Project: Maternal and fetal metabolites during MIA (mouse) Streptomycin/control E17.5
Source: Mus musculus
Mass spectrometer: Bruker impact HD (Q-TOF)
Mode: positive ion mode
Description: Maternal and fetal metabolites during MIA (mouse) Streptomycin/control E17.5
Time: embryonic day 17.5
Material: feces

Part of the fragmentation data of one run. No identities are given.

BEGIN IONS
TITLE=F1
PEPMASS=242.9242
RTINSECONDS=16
90.9664 20
106.9503 100
138.0900 19
140.1097 31
153.1039 17
156.0128 22
174.9279 19
184.0950 22
196.0982 24
197.1657 18
203.0555 77
210.0826 24
218.9770 18
224.0025 10
END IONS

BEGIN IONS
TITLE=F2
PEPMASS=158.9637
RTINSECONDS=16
82.0123 5
90.9765 100
113.0733 6
144.0271 6
148.0249 5
END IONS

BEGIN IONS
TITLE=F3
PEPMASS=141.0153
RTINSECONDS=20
81.0483 3
83.0483 2
84.0823 2
95.0594 2
97.0801 1
97.9681 1
112.0716 2
119.0867 2
120.0191 2
122.0250 5
123.0236 1
123.0558 29
124.0549 2
129.0264 2
141.0149 100
END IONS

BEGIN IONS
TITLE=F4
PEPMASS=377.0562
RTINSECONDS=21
177.0248 5
195.0366 4
213.0241 5
231.0358 5
232.0356 3
233.0481 4
241.0187 6
259.0301 35
260.0314 8
277.0010 3
277.0392 100
278.0416 13
279.0382 10
375.2195 4
END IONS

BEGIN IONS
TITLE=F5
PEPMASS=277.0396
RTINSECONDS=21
114.0594 21
126.0570 19
141.0682 19
158.0458 19
174.9927 35
176.9840 19
177.0240 46
192.9995 42
195.0301 27
223.1484 21
229.1156 20
231.0350 34
258.1356 27
259.0284 24
259.1009 22
259.1358 24
260.0761 27
260.1539 20
262.1277 29
275.0710 37
275.1078 34
277.0400 100
END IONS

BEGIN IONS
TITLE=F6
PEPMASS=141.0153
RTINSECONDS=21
90.9490 1
96.0816 1
97.9680 2
104.0764 2
112.0394 2
122.0233 6
122.0481 3
123.0536 16
124.0725 1
129.0291 1
138.0286 2
138.0627 2
141.0146 100
END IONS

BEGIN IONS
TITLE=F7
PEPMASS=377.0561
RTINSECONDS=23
159.0100 5
177.0205 5
179.0172 4
231.0333 5
241.0238 9
243.0130 4
259.0301 41
260.0296 8
261.0221 8
277.0398 100
277.0782 4
278.0416 15
279.0349 10
375.1446 3
375.2120 3
END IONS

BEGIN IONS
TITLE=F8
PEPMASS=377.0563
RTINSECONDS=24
130.0493 4
140.9962 3
159.0133 4
165.0565 4
177.0263 7
179.0200 6
187.0724 5
213.0242 7
231.0345 9
241.0176 11
242.0215 4
259.0306 46
259.0681 4
260.0235 4
261.0202 4
277.0379 100
277.0747 5
278.0415 28
279.0298 11
313.1148 4
375.2194 5
377.0602 6
END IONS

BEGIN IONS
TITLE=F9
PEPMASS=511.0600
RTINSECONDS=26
156.9803 28
174.9913 42
175.9937 4
193.0009 47
194.0054 3
211.0084 6
256.9974 4
275.0064 84
275.0410 6
276.0085 15
277.0131 4
293.0172 100
294.0164 13
393.0374 32
394.0356 3
END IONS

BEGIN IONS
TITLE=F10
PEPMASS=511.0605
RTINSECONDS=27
156.9795 25
157.9835 4
174.9904 35
193.0006 41
211.0123 7
256.9960 3
274.9698 5
275.0071 86
276.0107 6
293.0171 100
294.0201 9
311.0238 3
393.0334 35
END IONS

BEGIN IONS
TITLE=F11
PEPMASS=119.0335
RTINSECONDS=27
101.0231 100
101.0591 8
END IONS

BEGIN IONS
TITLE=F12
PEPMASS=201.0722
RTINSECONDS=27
83.0194 9
86.0539 12
111.0446 15
118.0282 17
125.0566 10
127.0408 6
128.0318 6
148.0223 9
149.9301 7
155.9713 9
157.0430 10
172.0581 8
174.9899 10
176.9989 10
182.0619 5
182.1166 13
184.0889 9
192.9959 12
196.9942 7
201.0702 100
END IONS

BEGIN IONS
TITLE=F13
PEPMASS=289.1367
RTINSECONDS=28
144.9610 23
146.0854 24
146.9749 20
159.0319 18
162.9697 56
163.0835 23
172.9527 41
180.9790 25
185.1385 20
189.0972 21
190.9604 100
191.9661 17
193.0952 26
205.0994 25
242.1159 20
244.9755 26
246.9855 31
253.0693 18
272.9756 23
279.0183 20
287.1212 20
289.1372 80
END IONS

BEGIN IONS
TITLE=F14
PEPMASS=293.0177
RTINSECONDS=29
147.0643 12
154.9557 13
162.9648 19
170.9050 12
172.9557 26
173.9590 12
190.9646 100
192.9684 13
193.0012 16
206.1192 12
208.9781 18
230.1412 23
233.0385 12
249.1436 21
273.0641 13
275.0024 16
276.1425 38
277.1879 19
290.9747 35
291.1046 15
291.1545 12
293.0206 16
END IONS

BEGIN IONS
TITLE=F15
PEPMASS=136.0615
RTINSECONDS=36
119.0360 13
136.0604 100
END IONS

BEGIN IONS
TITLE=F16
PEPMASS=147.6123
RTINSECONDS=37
86.0247 4
107.0480 100
112.1095 6
113.1184 6
121.0629 5
130.0863 14
134.0227 8
139.0766 9
139.0933 8
END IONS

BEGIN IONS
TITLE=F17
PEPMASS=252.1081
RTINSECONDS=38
115.0859 3
136.0612 100
137.0633 16
155.0887 3
161.0697 3
195.1119 8
204.0074 3
205.0899 6
206.0596 3
220.0085 3
224.1218 6
233.0858 7
234.9820 4
236.9330 3
239.1042 3
252.1101 69
END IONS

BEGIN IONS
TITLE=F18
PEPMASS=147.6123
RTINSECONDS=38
74.9498 6
97.9895 4
107.0488 100
108.1399 8
112.1105 20
121.0470 9
121.0601 8
129.1389 26
136.9542 6
144.9985 14
END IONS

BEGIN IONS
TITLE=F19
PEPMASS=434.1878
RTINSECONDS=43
123.0557 5
127.0869 11
130.0827 8
146.0234 5
163.0380 6
169.0931 11
173.0919 17
179.1226 6
196.1477 6
197.0931 7
201.0710 11
202.0879 6
298.0985 5
307.1060 6
323.1545 6
325.0546 6
337.2243 6
392.1703 5
416.1752 10
432.0968 6
432.2092 8
434.1890 100
END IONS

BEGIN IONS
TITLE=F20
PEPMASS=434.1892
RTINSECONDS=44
81.0258 4
127.0868 8
169.0637 5
169.0980 5
201.0682 8
215.0012 5
215.0193 7
218.0937 5
232.1368 6
257.1946 8
269.0457 6
271.1281 4
272.1387 4
277.0829 5
282.9704 5
323.1632 5
381.8001 5
393.1725 5
415.2065 5
424.1993 5
432.2084 8
434.1906 100
END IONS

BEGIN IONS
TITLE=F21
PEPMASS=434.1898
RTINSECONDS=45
127.0857 3
169.0985 23
173.0206 3
201.0824 5
202.0971 3
215.1351 3
228.0915 3
248.8231 3
262.1184 3
264.1182 3
281.1945 3
307.1290 3
314.1739 3
322.1617 3
323.1540 8
353.0739 3
369.0865 3
392.1756 5
406.1978 3
414.1503 3
432.2101 8
434.1900 100
END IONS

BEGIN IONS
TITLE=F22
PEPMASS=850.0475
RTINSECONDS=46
147.0567 7
245.9390 9
247.9301 8
248.9175 8
277.9961 8
320.9188 13
342.0171 8
360.9489 9
444.1679 7
449.9588 9
480.9573 8
563.9560 11
600.2653 10
655.9619 8
675.9711 12
693.9858 8
696.0045 8
721.9902 9
807.8986 17
807.9973 100
809.0051 35
850.0469 42
END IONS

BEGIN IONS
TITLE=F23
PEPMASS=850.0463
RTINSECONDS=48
238.9495 5
240.0578 6
274.9899 5
374.0439 6
402.0480 6
406.0197 6
438.9519 6
452.9352 10
551.5456 6
563.9639 6
608.4595 6
643.8327 6
655.9634 8
657.0900 7
675.9885 8
707.9993 5
807.8044 6
807.9045 8
808.0005 100
809.0024 21
810.0236 7
850.0500 33
END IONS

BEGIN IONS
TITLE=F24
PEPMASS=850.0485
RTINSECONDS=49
175.9930 5
182.9742 6
227.1304 5
246.9196 7
248.9166 10
268.0335 5
297.0509 5
299.9284 8
319.9500 7
320.9470 6
414.0419 5
414.1364 5
421.0696 9
516.1671 5
570.5710 5
657.1512 5
675.9732 7
725.0154 6
743.6990 7
808.0010 100
809.0114 19
850.0510 31
END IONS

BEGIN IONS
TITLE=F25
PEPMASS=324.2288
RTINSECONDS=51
90.0559 8
117.0511 9
122.0554 10
125.0211 11
137.0591 34
145.0577 11
146.0572 36
147.0736 13
147.1195 10
158.0527 8
174.9655 8
212.0309 10
236.1287 69
242.0360 8
242.1115 10
247.0272 10
300.1284 8
304.6671 8
307.1988 28
308.0973 9
322.1556 11
324.2296 100
END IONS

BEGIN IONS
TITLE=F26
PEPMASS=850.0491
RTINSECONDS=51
209.9017 6
225.0746 5
247.0818 5
249.8913 8
289.0254 5
299.9256 7
305.8463 6
350.0273 5
391.9323 5
423.1074 6
431.9485 8
538.0450 8
543.9736 5
583.2026 5
586.0891 6
655.9915 12
675.9910 23
790.2776 7
807.8890 9
808.0015 100
809.0125 5
850.0465 32
END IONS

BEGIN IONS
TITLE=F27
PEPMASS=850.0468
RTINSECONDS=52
248.9267 5
258.0809 6
317.9816 5
342.8976 5
345.9951 4
368.0746 6
389.0913 5
404.0928 6
431.9413 6
451.9746 6
452.2064 7
533.2579 5
564.9662 4
594.0498 6
607.5546 5
675.9825 26
728.0769 6
794.0595 5
808.0014 100
808.9902 10
810.9432 5
850.0413 24
END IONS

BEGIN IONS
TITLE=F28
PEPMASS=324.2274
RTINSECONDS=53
127.0811 6
137.0612 15
140.0382 6
146.0618 46
152.0557 5
166.9901 7
169.1002 6
184.1093 6
200.9961 5
214.1019 6
227.0526 6
230.9235 6
232.1233 5
236.1289 35
237.1325 10
247.0620 5
259.8155 7
268.9694 6
268.9998 7
285.2831 5
308.2126 7
324.2278 100
END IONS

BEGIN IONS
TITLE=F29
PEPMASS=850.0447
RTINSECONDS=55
164.9555 4
254.0693 5
261.9689 5
288.1084 5
443.1822 5
531.1755 5
549.0451 5
577.8972 5
609.5403 6
615.1013 7
620.6080 5
630.3670 5
675.9749 8
691.2652 5
700.1208 6
756.1456 5
765.9408 8
807.9113 6
807.9969 100
809.0177 25
810.0251 9
850.0554 43
END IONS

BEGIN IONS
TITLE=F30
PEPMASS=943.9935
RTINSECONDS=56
230.0366 13
321.0135 8
349.1370 8
388.1246 12
395.4868 9
396.8629 11
401.4725 9
433.9770 16
452.9387 9
499.9446 9
537.8782 9
573.7030 10
597.9629 10
599.5034 9
660.9926 8
752.6918 11
759.1930 16
835.8908 11
840.6780 11
902.0052 10
921.9875 9
943.9929 100
END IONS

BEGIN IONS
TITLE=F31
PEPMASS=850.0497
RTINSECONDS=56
135.0065 6
175.9901 6
210.0913 5
236.1740 6
243.0518 6
247.9329 7
297.9326 5
392.2063 8
399.1117 6
432.1958 6
444.0700 6
448.9899 6
503.9553 6
544.9395 5
563.9481 6
577.1203 8
589.0023 6
675.9846 21
807.9396 19
807.9966 100
809.0030 31
850.0428 45
END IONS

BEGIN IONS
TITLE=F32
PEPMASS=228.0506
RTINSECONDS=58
96.0397 27
115.0393 34
116.0650 44
119.0588 25
121.0628 46
123.9930 37
133.0287 41
156.0808 36
159.9686 42
160.0811 36
168.0688 46
172.0541 42
181.0496 100
182.0871 32
186.9541 32
188.9695 51
195.8381 27
201.0908 29
204.9403 41
205.0026 32
205.9708 51
210.0798 36
END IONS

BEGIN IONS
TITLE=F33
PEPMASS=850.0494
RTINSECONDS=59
113.0405 10
128.0195 7
258.9637 9
266.9364 8
317.9414 9
385.0759 8
388.9572 7
418.9781 7
469.9261 7
522.5126 8
552.0759 7
553.1912 11
556.1954 7
616.1628 7
675.9941 14
693.9814 11
807.9962 100
808.2887 6
808.8956 11
808.9924 13
810.0576 7
850.0422 31
END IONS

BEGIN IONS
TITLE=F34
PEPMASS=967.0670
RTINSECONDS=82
281.0903 11
328.9684 6
367.1136 5
397.2161 6
492.9500 6
503.9342 7
514.9611 5
519.3455 6
537.0432 5
565.9559 5
581.9434 7
662.8870 5
677.9694 11
703.6389 6
739.0141 5
760.9743 5
769.9882 7
780.1925 5
789.9808 7
887.8471 5
922.0164 100
923.0037 40
END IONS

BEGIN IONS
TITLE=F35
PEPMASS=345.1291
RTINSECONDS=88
84.0797 16
113.0567 13
116.0648 13
196.0687 16
215.1059 17
219.1421 18
227.0515 14
230.0756 13
233.1383 15
235.0622 14
242.0969 23
246.0711 17
248.0513 15
248.0978 15
252.0559 14
259.1154 25
281.9859 14
284.1122 33
308.0786 14
339.1855 15
343.1276 17
345.1272 100
END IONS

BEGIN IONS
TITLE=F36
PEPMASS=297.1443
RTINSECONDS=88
84.0756 9
99.0538 11
115.0452 8
126.0549 11
167.0403 9
169.1147 8
174.0252 8
192.0325 14
194.1183 8
207.0039 8
218.0156 9
226.0307 10
228.0951 8
232.0543 13
236.1239 12
253.1171 8
255.1329 10
257.2515 9
258.2059 10
262.0287 8
295.1663 17
297.1467 100
END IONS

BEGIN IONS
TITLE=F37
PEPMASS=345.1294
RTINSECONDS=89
84.0472 14
120.9948 12
136.0742 30
150.0553 20
187.1130 14
227.0923 16
231.0439 12
251.3139 16
259.1187 21
261.0043 16
266.0348 12
271.1130 12
278.0857 12
301.1354 14
302.1288 16
311.1722 12
327.1267 28
334.6652 16
335.0525 13
343.0979 16
343.2035 12
345.1308 100
END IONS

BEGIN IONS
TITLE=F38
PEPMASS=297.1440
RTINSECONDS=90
126.0554 8
139.0133 7
144.0682 7
155.1793 6
159.1103 6
161.1042 7
177.0960 6
181.0993 10
183.0626 8
189.0515 9
192.0311 19
199.0745 6
199.1812 7
218.0461 7
228.0927 7
235.1037 7
255.1342 7
264.0803 7
271.1439 7
280.0760 8
280.1425 12
297.1446 100
END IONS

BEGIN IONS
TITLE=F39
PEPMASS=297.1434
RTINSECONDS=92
120.0804 7
125.1033 8
126.0572 9
127.0873 8
155.0815 6
163.0902 7
175.0792 8
176.0957 6
178.0852 6
185.1032 6
187.1091 9
190.0752 5
207.0083 6
209.1283 8
219.0031 6
233.0952 7
240.0670 6
249.1349 7
262.0918 5
279.0813 6
281.0712 5
297.1424 100
END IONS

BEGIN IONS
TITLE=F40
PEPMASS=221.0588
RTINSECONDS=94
121.0664 19
130.9969 8
133.0288 15
133.0770 13
134.0609 27
146.0690 9
151.0509 17
158.0625 12
170.9510 8
178.0514 10
184.0727 14
185.0833 31
186.0891 66
187.0962 9
193.0141 8
197.1002 15
202.0538 14
211.0228 11
214.1100 12
221.0565 100
END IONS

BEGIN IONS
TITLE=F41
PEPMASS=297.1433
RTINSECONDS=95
126.0557 28
129.1007 15
130.0872 24
154.0502 14
157.0365 15
179.0845 14
183.0585 21
198.9889 14
209.1254 21
216.9744 16
234.1333 14
239.0978 17
252.0900 18
255.0430 20
255.1411 15
256.0386 14
277.1273 19
279.1768 15
286.2049 18
295.1608 26
295.2023 14
297.1434 100
END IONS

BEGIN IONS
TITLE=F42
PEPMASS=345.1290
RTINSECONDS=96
111.0582 3
132.0443 8
150.0499 6
174.0763 3
233.1413 3
242.0894 4
255.0940 3
259.1210 5
260.1282 3
277.1213 3
284.1162 5
285.0927 6
293.1060 5
299.1711 4
302.1245 8
308.6775 4
309.0521 3
327.1191 11
330.1655 3
343.1009 4
343.2036 11
345.1296 100
END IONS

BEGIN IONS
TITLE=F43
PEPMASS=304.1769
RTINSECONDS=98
86.0950 60
113.0596 69
114.0638 75
142.0858 61
152.0520 33
161.0772 36
171.0686 33
183.1492 32
186.0663 34
215.0949 39
217.1351 83
239.0207 32
245.1245 100
246.1362 54
258.0476 45
258.1162 41
259.0872 31
284.0873 34
287.1596 62
288.0126 45
302.1483 33
302.1780 33
END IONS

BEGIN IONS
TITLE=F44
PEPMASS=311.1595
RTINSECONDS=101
86.0970 17
97.0996 11
116.0687 19
121.0866 9
129.0752 13
138.1040 16
140.0699 33
146.0589 17
154.1203 9
159.0695 9
166.0841 12
171.0941 10
204.0716 11
214.0401 9
249.0278 10
270.1490 11
276.1007 13
294.1361 12
309.0948 9
309.1306 30
309.1850 11
311.1614 100
END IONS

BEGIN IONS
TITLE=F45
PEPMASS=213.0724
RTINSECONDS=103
84.0476 7
84.9578 7
120.9809 10
125.0431 7
128.0524 4
137.0565 6
143.9944 14
147.0443 4
163.0769 7
166.0583 6
167.0312 5
170.0640 6
177.0873 6
191.0562 10
192.1194 7
194.0459 8
197.0424 5
205.1492 7
213.0746 100
END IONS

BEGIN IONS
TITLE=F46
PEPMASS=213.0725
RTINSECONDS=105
84.9596 15
91.0523 7
102.9702 13
117.0724 9
119.0862 9
127.0386 9
130.0616 8
135.0638 8
144.9994 7
148.0462 7
148.0887 9
150.1269 9
160.0369 12
161.0300 8
162.0058 7
168.0429 12
175.0544 13
179.0327 8
189.0427 7
192.1272 10
195.0681 9
213.0738 100
END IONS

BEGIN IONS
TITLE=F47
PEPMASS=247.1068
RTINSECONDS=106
85.0264 17
107.0437 13
120.0887 15
126.0344 16
130.0640 24
132.0849 19
144.0807 19
147.0469 17
156.0774 19
168.9272 16
174.0878 29
184.0726 18
188.0693 19
203.0789 13
204.0585 13
209.0635 16
211.0594 18
229.1001 27
230.0795 17
231.0856 26
231.1157 15
247.1092 100
END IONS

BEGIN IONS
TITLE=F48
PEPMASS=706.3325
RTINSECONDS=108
116.0714 27
162.0528 22
164.0679 19
200.0897 20
208.0602 40
213.1229 100
269.0984 19
299.1061 31
317.1291 21
327.0933 21
345.1118 18
382.1343 20
410.1738 31
412.1871 25
413.1820 20
440.1852 40
476.2048 32
494.2139 41
496.2191 19
688.3379 40
704.3055 23
706.3391 77
END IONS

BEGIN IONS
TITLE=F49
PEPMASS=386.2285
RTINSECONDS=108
91.8864 7
110.0700 13
130.0731 8
183.0799 8
184.0847 11
197.1284 13
204.0947 9
208.0600 9
209.1072 11
291.1154 8
298.1825 8
339.1564 8
340.2125 12
340.2277 15
345.2236 8
351.1480 9
368.1348 8
369.1506 13
381.1375 9
384.1684 8
384.2082 9
386.2304 100
END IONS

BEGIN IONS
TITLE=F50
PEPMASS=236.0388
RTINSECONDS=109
101.1038 10
121.0935 12
134.0543 12
162.0542 100
167.1024 11
175.0427 8
177.9917 9
179.0158 8
181.9893 8
189.0748 11
190.0506 9
207.9701 9
210.0449 8
211.9963 11
212.0203 18
217.1434 9
217.1641 11
221.0229 51
223.9964 9
226.0091 16
230.0592 8
233.9609 12
END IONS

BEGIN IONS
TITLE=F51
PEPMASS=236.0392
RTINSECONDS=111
116.0391 23
116.0679 19
132.0791 19
145.0509 21
146.0791 22
147.0304 29
148.0330 22
162.0561 100
185.0366 28
191.0508 26
191.0980 24
192.0298 19
192.0633 31
194.0629 19
194.9942 19
195.0942 25
208.0579 28
219.0396 26
226.0144 22
227.0316 23
227.0557 21
231.9728 24
END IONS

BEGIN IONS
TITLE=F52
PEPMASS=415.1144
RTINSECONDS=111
93.0763 14
153.0540 17
162.0553 94
163.0583 23
173.0907 16
180.0889 14
206.1133 14
208.0582 100
219.0881 15
225.9891 16
230.1326 16
233.1107 16
280.2020 15
341.6564 16
377.1681 16
390.6813 14
396.1106 16
404.1324 15
407.2205 16
413.1530 21
413.1888 27
413.2420 21
END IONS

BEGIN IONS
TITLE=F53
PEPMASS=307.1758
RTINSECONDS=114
84.0828 22
116.0718 29
134.0566 16
146.0262 43
146.0615 19
162.0536 23
187.0811 23
190.0432 22
193.1206 23
197.0948 16
227.0257 21
229.0414 17
245.0874 20
247.0439 17
285.0259 16
287.1924 16
288.1547 18
293.8379 23
298.6775 17
305.1140 31
305.1517 22
307.1754 100
END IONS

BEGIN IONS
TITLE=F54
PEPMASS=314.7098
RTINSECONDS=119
84.0450 30
84.0792 20
114.0665 100
130.0530 39
147.0793 68
149.0550 26
182.1117 21
185.1022 22
188.0701 24
208.0970 20
210.1581 21
223.1049 25
250.1106 29
253.1198 48
253.1621 48
260.0929 23
270.1932 54
282.1309 18
306.1891 19
313.1028 20
313.1285 23
314.7138 64
END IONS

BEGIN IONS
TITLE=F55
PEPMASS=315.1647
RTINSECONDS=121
85.0661 17
114.0638 39
115.0704 33
119.0861 18
126.0585 19
149.0613 74
187.0759 19
208.0988 51
215.1477 31
219.1590 17
236.0950 75
237.0986 20
250.1059 47
253.1161 94
260.0959 27
278.1004 94
285.0886 19
297.1155 34
297.1611 29
313.1390 42
313.1838 32
315.1655 100
END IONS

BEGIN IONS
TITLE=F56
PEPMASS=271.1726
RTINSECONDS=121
84.0814 13
107.0463 14
108.0486 6
112.1100 12
129.1412 12
147.0435 12
150.0672 11
155.1182 18
163.0754 16
165.0890 20
166.0504 6
166.0850 7
168.0971 9
189.1299 19
191.0689 100
192.0719 11
199.0592 6
229.2004 14
237.1071 6
250.1669 20
254.1724 10
271.1752 22
END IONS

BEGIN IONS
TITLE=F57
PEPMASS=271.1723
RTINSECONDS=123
107.0487 17
108.0551 4
121.0625 4
129.1414 7
133.0268 3
135.0465 4
147.0441 5
150.0669 12
151.0702 3
155.1158 6
159.1158 4
164.0772 5
165.0886 19
166.0931 6
189.1295 19
191.0698 100
192.0732 19
193.0706 6
199.0596 5
202.1413 5
229.2001 7
271.1719 23
END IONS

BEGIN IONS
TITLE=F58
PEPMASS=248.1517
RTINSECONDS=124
84.0811 10
91.0535 4
107.0476 5
112.1126 18
113.0648 7
119.0488 11
120.0594 7
128.1044 3
129.1408 6
131.0491 4
155.1173 35
160.0894 3
165.1288 6
181.0629 4
211.1098 4
224.1591 5
225.0906 100
226.0959 15
227.1474 14
229.1999 46
240.1115 4
248.1515 98
END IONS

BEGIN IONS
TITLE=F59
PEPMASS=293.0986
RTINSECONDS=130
81.0316 8
85.0643 10
121.0801 8
124.0640 8
127.0507 9
146.0583 17
159.0110 7
179.0224 9
189.0491 8
191.1228 8
192.0779 7
195.0308 11
205.0311 9
220.0414 8
241.0441 13
255.1177 9
259.0461 10
269.0330 14
270.0664 9
275.0378 9
278.0834 8
293.1010 100
END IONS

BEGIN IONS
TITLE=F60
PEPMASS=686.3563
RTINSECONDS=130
116.0785 5
203.0731 5
213.1179 17
224.1384 4
239.1000 5
248.0926 7
301.1190 8
311.0730 5
321.1468 6
355.1319 4
394.1826 5
430.8289 4
466.2764 10
492.6826 4
495.2965 100
496.2981 25
497.1997 4
616.1918 4
671.3118 5
672.3259 14
684.2481 7
684.3658 6
END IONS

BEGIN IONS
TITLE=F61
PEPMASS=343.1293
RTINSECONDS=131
116.0666 9
140.9927 7
148.0746 7
167.0674 6
225.0811 10
253.0906 6
255.0309 6
274.0948 10
281.1047 8
283.0678 7
288.1032 7
295.1486 7
299.8544 7
307.0820 6
307.8244 6
325.1147 6
332.1641 6
336.1465 6
341.1077 6
341.1691 6
341.2166 7
343.1286 100
END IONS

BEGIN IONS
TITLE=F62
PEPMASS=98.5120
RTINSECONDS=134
87.0018 22
88.5185 14
96.0091 24
98.5108 100
END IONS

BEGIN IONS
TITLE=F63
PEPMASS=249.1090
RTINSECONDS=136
84.0793 5
86.0966 34
88.0402 8
129.0338 5
150.0265 6
155.1116 8
171.0740 8
184.1691 7
185.0983 6
189.0697 5
192.0467 6
195.0974 6
202.0981 6
206.1117 6
220.0984 5
221.1007 5
225.0911 13
229.1167 5
229.1986 12
233.1524 5
234.1432 9
249.1069 100
END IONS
